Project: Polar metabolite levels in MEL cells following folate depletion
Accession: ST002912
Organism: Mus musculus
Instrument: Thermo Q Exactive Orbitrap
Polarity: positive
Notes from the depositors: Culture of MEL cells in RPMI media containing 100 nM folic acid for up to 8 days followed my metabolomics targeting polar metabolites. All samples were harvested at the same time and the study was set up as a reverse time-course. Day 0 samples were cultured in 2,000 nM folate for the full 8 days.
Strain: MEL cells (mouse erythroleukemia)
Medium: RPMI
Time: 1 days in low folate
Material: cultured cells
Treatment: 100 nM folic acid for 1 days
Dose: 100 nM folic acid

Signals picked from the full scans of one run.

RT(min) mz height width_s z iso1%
10.68 170.117 7.2e4 175 - -
10.68 276.155 7.0e4 9 - -
10.68 950.476 6.7e4 12 - -
10.68 103.956 6.4e4 48 - -
10.68 180.087 6.3e4 18 - -
10.68 319.161 6.2e4 12 - -
10.68 171.185 6.0e4 46 - -
10.70 268.103 8.5e4 20 - -
10.72 221.077 4.5e5 16 - -
10.72 618.073 2.0e5 28 - -
10.72 442.085 1.3e5 41 1 11
10.72 706.226 1.3e5 16 - -
10.72 97.028 9.8e4 21 - -
10.72 617.698 7.7e4 9 - -
10.72 216.098 7.4e4 14 - -
10.72 228.123 6.2e4 39 - -
10.72 336.056 5.8e4 12 - -
10.74 305.000 6.8e4 15 - -
10.76 386.096 6.9e5 13 1 10
10.76 145.050 5.0e5 14 - -
10.76 484.096 9.7e4 15 - -
10.76 618.323 9.7e4 12 - -
10.76 230.042 7.9e4 39 - -
10.76 222.097 7.1e4 35 - -
10.78 402.977 7.2e4 15 - -
10.80 283.019 7.8e5 18 1 7
10.80 248.087 1.9e5 14 - -
10.80 504.965 1.5e5 12 1 22
10.80 708.512 1.1e5 88 - -
10.80 127.039 8.3e4 18 - -
10.80 705.939 8.2e4 16 - -
10.80 99.044 7.4e4 9 - -
10.82 306.094 3.2e5 15 1 9
10.84 278.063 3.6e5 22 - -
10.84 109.028 2.7e5 14 - -
10.84 357.055 2.6e5 10 1 11
10.84 142.948 2.5e5 18 - -
10.84 203.007 2.1e5 28 - -
10.84 176.961 2.0e5 16 - -
10.84 207.005 1.9e5 14 - -
10.84 500.023 1.7e5 12 1 8
10.84 223.075 1.6e5 14 - -
10.84 854.121 1.6e5 16 - -
10.84 253.103 1.3e5 21 - -
10.84 380.131 1.3e5 9 - -
10.84 617.823 1.2e5 28 - -
10.84 482.996 9.8e4 10 - -
10.84 298.992 8.1e4 14 - -
10.84 200.128 5.8e4 23 - -
10.88 171.005 1.8e5 16 - -
10.89 388.030 7.3e4 15 - -
10.91 225.016 1.4e5 18 - -
10.91 178.993 6.8e4 9 - -
10.95 313.029 7.2e5 10 1 10
10.95 290.063 4.0e5 12 1 10
10.95 260.196 3.6e5 18 1 14
10.95 318.129 2.6e5 14 1 12
10.95 336.105 2.5e5 12 1 14
10.95 243.134 2.2e5 12 - -
10.95 308.073 1.7e5 14 - -
10.95 210.076 1.7e5 14 - -
10.95 152.071 1.5e5 16 - -
10.95 329.004 1.4e5 48 - -
10.95 198.076 1.2e5 12 - -
10.95 432.129 1.0e5 13 - -
10.95 336.140 1.0e5 10 - -
10.95 241.154 8.7e4 205 - -
10.95 147.065 8.0e4 12 - -
10.95 389.130 7.6e4 9 - -
10.95 286.117 7.3e4 44 - -
10.95 342.103 7.1e4 15 - -
10.95 175.060 6.8e4 16 - -
10.95 172.097 6.1e4 209 - -
10.95 153.051 5.2e4 28 - -
10.99 198.097 1.1e5 12 - -
10.99 447.067 1.0e5 12 - -
10.99 246.133 7.0e4 213 - -
10.99 262.139 6.6e4 14 - -
10.99 214.002 5.5e4 9 - -
11.03 279.159 2.3e5 342 - -
11.03 219.005 1.8e5 14 - -
11.03 725.926 1.2e5 11 - -
11.03 663.994 1.1e5 9 - -
11.03 649.929 7.6e4 16 - -
11.03 230.139 7.2e4 42 - -
11.03 301.168 6.6e4 16 - -
11.03 370.098 6.3e4 11 - -
11.03 120.065 5.4e4 9 - -
11.05 291.047 4.9e5 15 1 12
11.05 276.155 1.3e5 14 - -
11.07 239.139 4.8e5 224 - -
11.07 444.101 4.0e5 20 1 16
11.07 194.085 3.5e5 99 - -
11.07 710.035 2.9e5 11 - -
11.07 237.015 2.7e5 18 - -
11.07 218.984 2.0e5 30 - -
11.07 82.014 1.8e5 18 - -
11.07 177.958 1.5e5 18 - -
11.07 186.149 1.1e5 354 - -
11.07 798.043 1.0e5 9 - -
11.07 820.012 1.0e5 14 - -
11.07 184.066 9.8e4 16 - -
11.07 430.040 9.7e4 15 - -
11.07 463.097 9.5e4 11 - -
11.07 136.931 9.5e4 14 - -
11.07 184.082 9.1e4 28 - -
11.07 260.044 8.7e4 11 - -
11.07 507.691 6.9e4 10 - -
11.07 313.175 6.4e4 191 - -
11.07 300.645 6.3e4 7 - -
11.07 350.072 5.3e4 44 - -
11.09 262.050 7.3e5 24 - -
11.09 346.124 7.1e5 15 - -
11.09 533.999 9.6e4 14 - -
11.11 97.991 7.3e5 18 - -
11.11 123.040 6.1e5 16 1 14
11.11 139.018 4.1e5 18 - -
11.11 560.924 3.3e5 16 - -
11.11 553.060 2.4e5 16 - -
11.11 339.345 1.7e5 161 - -
11.11 643.926 1.6e5 16 - -
11.11 649.972 1.4e5 11 - -
11.11 304.161 1.3e5 10 - -
11.11 309.045 1.2e5 15 - -
11.11 611.977 9.7e4 14 - -
11.11 426.091 9.6e4 13 - -
11.11 590.987 9.2e4 9 - -
11.11 164.067 8.8e4 65 - -
11.11 563.960 7.7e4 9 - -
11.11 786.599 7.5e4 23 - -
11.11 508.305 7.4e4 14 - -
11.11 269.211 7.0e4 61 - -
11.11 141.051 6.8e4 9 - -
11.11 277.179 6.3e4 18 - -
11.11 185.070 6.2e4 16 - -
11.11 575.030 6.2e4 11 - -
11.11 410.024 5.6e4 9 - -
11.11 293.991 5.4e4 7 - -
11.12 525.030 2.6e5 14 1 9
11.12 286.002 6.0e4 14 - -
11.14 551.953 7.3e5 16 1 25
11.14 205.082 3.9e5 16 - -
11.14 226.180 2.1e5 221 - -
11.14 567.969 1.9e5 16 - -
11.14 199.180 1.9e5 481 - -
11.14 200.164 1.7e5 262 - -
11.14 567.931 1.5e5 16 - -
11.14 423.118 1.5e5 10 - -
11.14 601.952 1.4e5 14 - -
11.14 794.059 1.4e5 11 - -
11.14 239.148 1.4e5 342 - -
11.14 347.167 1.1e5 9 - -
11.14 912.002 1.1e5 11 - -
11.14 935.032 1.1e5 11 - -
11.14 533.975 1.0e5 11 - -
11.14 126.999 9.7e4 11 - -
11.14 347.127 8.9e4 16 - -
11.14 241.059 7.9e4 44 - -
11.14 450.004 6.7e4 11 - -
11.14 344.227 5.9e4 206 - -
11.14 358.201 5.9e4 19 - -
11.18 338.341 8.0e5 117 - -
11.18 383.399 7.6e5 149 1 23
11.18 149.023 4.9e5 487 - -
11.18 176.037 2.1e5 11 - -
11.18 274.014 2.1e5 14 - -
11.18 244.190 1.9e5 333 - -
11.18 97.029 1.4e5 18 - -
11.18 450.018 1.1e5 22 - -
11.18 737.992 1.1e5 14 - -
11.18 177.087 9.0e4 18 - -
11.18 518.986 6.4e4 11 2 62
11.18 255.027 6.3e4 21 - -
11.18 233.076 5.8e4 35 - -
11.18 336.326 5.6e4 51 - -
11.20 441.110 1.9e5 10 1 24
11.22 195.977 5.0e5 14 - -
11.22 589.044 2.1e5 16 1 24
11.22 178.950 1.4e5 14 - -
11.22 328.019 1.3e5 12 - -
11.22 567.061 1.3e5 14 - -
11.22 198.112 8.7e4 197 - -
11.26 344.108 2.9e5 19 1 18
11.26 426.991 7.2e4 14 - -
11.30 372.544 2.8e5 14 - -
11.30 308.064 1.7e5 15 - -
11.30 364.171 1.5e5 14 - -
11.30 253.103 8.3e4 28 - -
11.30 226.055 7.3e4 23 - -
11.30 428.106 5.8e4 7 - -
11.30 373.048 5.7e4 28 - -
11.34 319.113 1.9e5 16 1 16
11.34 247.093 1.5e5 32 - -
11.35 303.047 5.6e5 18 1 12
11.35 350.155 2.5e5 12 1 14
11.35 321.058 1.3e5 13 - -
11.35 364.065 8.6e4 12 - -
11.35 252.993 7.0e4 32 - -
11.35 343.039 6.3e4 12 - -
11.37 305.097 2.3e5 10 - -
11.37 175.144 9.9e4 16 - -
11.37 369.080 6.3e4 12 - -
11.37 167.081 6.1e4 47 - -
11.39 333.058 2.9e5 19 1 13
11.41 559.199 2.3e5 16 1 25
11.41 366.069 1.9e5 15 - -
11.41 98.984 1.7e5 16 - -
11.41 306.094 1.4e5 14 - -
11.41 432.106 1.2e5 12 - -
11.41 177.050 1.2e5 14 - -
11.41 289.114 9.3e4 16 - -
11.41 298.992 7.3e4 13 - -
11.41 84.044 6.6e4 86 - -
11.41 340.010 5.9e4 11 - -
11.41 164.128 5.8e4 42 - -
11.43 283.018 7.5e5 13 1 8
11.43 521.066 9.6e4 8 - -
11.43 433.097 8.1e4 11 1 41
11.43 304.025 6.4e4 11 - -
11.45 207.005 5.2e5 14 - -
11.45 305.000 6.4e4 16 - -
11.45 260.053 6.1e4 14 - -
11.45 156.990 5.7e4 12 - -
11.47 449.077 2.2e5 13 1 14
11.47 430.098 1.3e5 13 - -
11.47 453.084 5.4e4 14 - -
11.49 187.000 7.1e5 16 - -
11.49 204.027 8.7e4 16 - -
11.49 208.982 8.0e4 16 - -
11.53 484.276 3.6e5 16 1 24
11.53 277.103 2.8e5 9 1 16
11.53 351.068 2.2e5 19 - -
11.53 492.062 2.0e5 13 1 19
11.53 140.995 1.7e5 14 - -
11.53 188.176 1.2e5 65 - -
11.53 237.196 8.5e4 205 - -
11.53 334.035 5.5e4 9 - -
11.55 404.025 3.7e5 12 1 10
11.55 262.139 6.4e4 9 - -
11.57 228.196 7.2e5 340 - -
11.57 168.138 1.2e5 260 - -
11.57 324.216 9.3e4 359 1 12
11.57 245.222 5.6e4 176 - -
11.59 290.146 4.1e5 13 1 10
11.59 336.140 1.0e5 13 1 23
11.61 263.087 1.7e5 11 1 12
11.61 291.082 1.1e5 13 - -
11.61 142.948 9.7e4 30 - -
11.67 329.145 9.5e4 23 - -
11.69 230.139 6.8e4 154 - -
11.72 330.073 1.1e5 36 - -
11.72 433.113 9.1e4 13 - -
11.72 128.953 7.1e4 35 - -
11.74 340.080 5.5e4 25 - -
11.76 90.055 6.2e4 123 - -
11.76 103.955 5.9e4 191 - -
11.80 184.133 5.7e4 175 - -
11.82 371.265 1.2e5 20 1 18
11.82 506.993 9.5e4 13 - -
11.82 511.947 8.2e4 14 1 24
11.82 505.943 6.4e4 12 - -
11.84 112.050 8.3e4 26 - -
11.84 290.098 7.1e4 16 - -
11.88 168.990 1.8e5 12 - -
11.88 388.030 1.4e5 15 1 6
11.88 308.082 1.1e5 12 - -
11.88 150.979 7.0e4 12 - -
11.88 129.139 5.7e4 30 - -
11.88 326.056 5.4e4 9 - -
11.92 454.097 5.7e5 12 1 13
11.92 310.086 2.5e5 20 - -
11.92 180.087 2.1e5 94 - -
11.92 407.086 2.1e5 13 1 13
11.92 308.584 2.1e5 14 2 20
11.92 238.038 1.7e5 14 - -
11.92 157.170 1.7e5 92 - -
11.92 234.077 1.6e5 19 - -
11.92 399.144 1.3e5 40 - -
11.92 638.144 1.3e5 14 - -
11.92 651.109 1.2e5 14 - -
11.92 657.124 1.2e5 14 - -
11.92 641.148 1.0e5 14 - -
11.92 259.092 9.3e4 12 - -
11.92 250.051 8.4e4 16 - -
11.92 476.079 5.7e4 12 1 10
11.92 257.233 5.6e4 44 - -
11.92 352.054 5.4e4 14 - -
11.92 238.180 5.3e4 145 - -
11.94 484.116 8.6e4 12 - -
11.96 277.103 6.1e5 12 1 11
11.96 590.089 5.2e5 14 1 17
11.96 245.233 1.0e5 30 - -
11.96 612.071 5.8e4 12 - -
11.96 228.098 5.8e4 14 - -
11.96 464.097 5.3e4 25 - -
12.00 227.175 6.7e4 240 - -
12.00 675.168 6.6e4 16 - -
12.00 200.128 6.0e4 180 - -
12.06 259.021 2.4e5 15 - -
12.08 245.076 1.8e5 14 - -
12.08 277.032 1.3e5 12 - -
12.08 271.053 7.5e4 11 - -
12.08 294.058 5.5e4 12 - -
12.08 466.013 5.3e4 23 - -
12.12 249.071 7.8e5 14 - -
12.12 520.971 2.3e5 12 1 21
12.12 243.026 1.8e5 19 - -
12.12 225.016 8.9e4 21 - -
12.12 253.102 8.1e4 16 - -
12.12 83.060 6.2e4 153 - -
12.12 358.233 6.0e4 36 - -
12.12 325.043 5.8e4 15 - -
12.13 528.925 1.5e5 14 1 31
12.13 384.967 7.8e4 44 - -
12.17 499.003 4.7e5 13 1 9
12.17 405.009 1.4e5 15 - -
12.17 522.922 1.0e5 16 - -
12.17 540.933 5.6e4 13 - -
12.19 524.955 3.9e5 13 1 15
12.19 563.949 3.1e5 16 1 16
12.19 339.264 3.0e5 507 - -
12.19 422.035 2.7e5 15 1 10
12.19 824.971 2.2e5 12 - -
12.19 416.985 1.8e5 16 - -
12.19 680.998 1.4e5 12 - -
12.19 846.941 1.4e5 12 1 34
12.19 340.019 1.3e5 34 - -
12.19 372.238 1.2e5 115 - -
12.19 419.976 1.2e5 14 - -
12.19 400.969 1.1e5 15 - -
12.19 97.027 8.7e4 14 - -
12.19 240.142 7.1e4 191 - -
12.19 466.062 7.0e4 15 - -
12.21 403.998 6.1e4 12 - -
12.23 97.029 1.0e5 16 - -
12.23 127.039 8.2e4 21 - -
12.23 702.981 7.9e4 14 - -
12.23 621.938 7.8e4 12 - -
12.23 98.984 6.2e4 19 - -
12.25 323.995 3.3e5 13 1 30
12.25 417.969 2.5e5 13 1 5
12.25 358.029 1.2e5 15 - -
12.25 386.061 6.9e4 11 - -
12.27 256.030 7.7e5 14 1 15
12.27 297.056 5.5e5 14 - -
12.27 210.061 5.4e5 14 - -
12.27 362.985 5.3e5 15 1 6
12.27 310.008 4.1e5 13 1 3
12.27 274.040 1.7e5 13 1 17
12.27 292.982 1.3e5 13 - -
12.27 343.007 1.2e5 15 - -
12.27 272.007 1.1e5 14 - -
12.27 193.034 7.9e4 9 - -
12.27 299.054 7.5e4 15 - -
12.27 218.974 6.9e4 14 - -
12.27 439.939 6.8e4 15 - -
12.27 313.034 6.4e4 14 - -
12.27 288.253 5.9e4 178 - -
12.27 212.084 5.5e4 54 - -
12.31 215.016 6.3e5 16 1 7
12.31 142.938 7.0e4 16 - -
12.33 278.012 5.5e4 20 - -
12.35 284.196 6.0e5 166 1 14
12.35 364.202 1.2e5 16 2 46
12.35 230.990 8.1e4 19 - -
12.35 298.058 8.0e4 16 - -
12.39 236.998 7.5e4 33 - -
12.41 353.003 6.3e5 14 1 9
12.41 392.995 7.9e4 15 - -
12.41 316.284 6.0e4 201 - -
12.43 371.013 6.1e5 15 1 7
12.43 146.980 4.3e5 288 - -
12.43 195.123 1.9e5 436 - -
12.43 126.055 6.1e4 177 - -
12.43 464.081 5.3e4 13 - -
12.46 606.084 5.2e5 14 1 19
12.46 128.107 3.7e5 529 - -
12.46 257.153 1.4e5 15 - -
12.46 148.097 7.9e4 227 - -
12.46 228.232 7.5e4 242 - -
12.48 522.988 2.2e5 14 1 19
12.48 521.938 1.5e5 14 - -
12.48 546.987 8.6e4 14 1 26
12.50 276.195 6.0e5 353 - -
12.50 404.025 2.2e5 16 1 6
12.50 527.941 1.3e5 14 1 26
12.50 112.051 1.0e5 16 - -
12.50 214.647 9.6e4 23 - -
12.50 344.206 7.7e4 115 - -
12.50 232.092 5.9e4 101 - -
12.62 369.249 6.1e5 21 1 17
12.62 154.044 3.0e5 531 - -
12.62 185.128 1.5e5 26 - -
12.62 744.679 1.5e5 14 - -
12.62 744.587 1.2e5 21 - -
12.62 744.771 8.5e4 26 - -
12.62 383.014 8.3e4 15 - -
12.62 401.024 7.5e4 14 - -
12.62 158.117 6.9e4 184 - -
12.62 155.107 6.7e4 190 - -
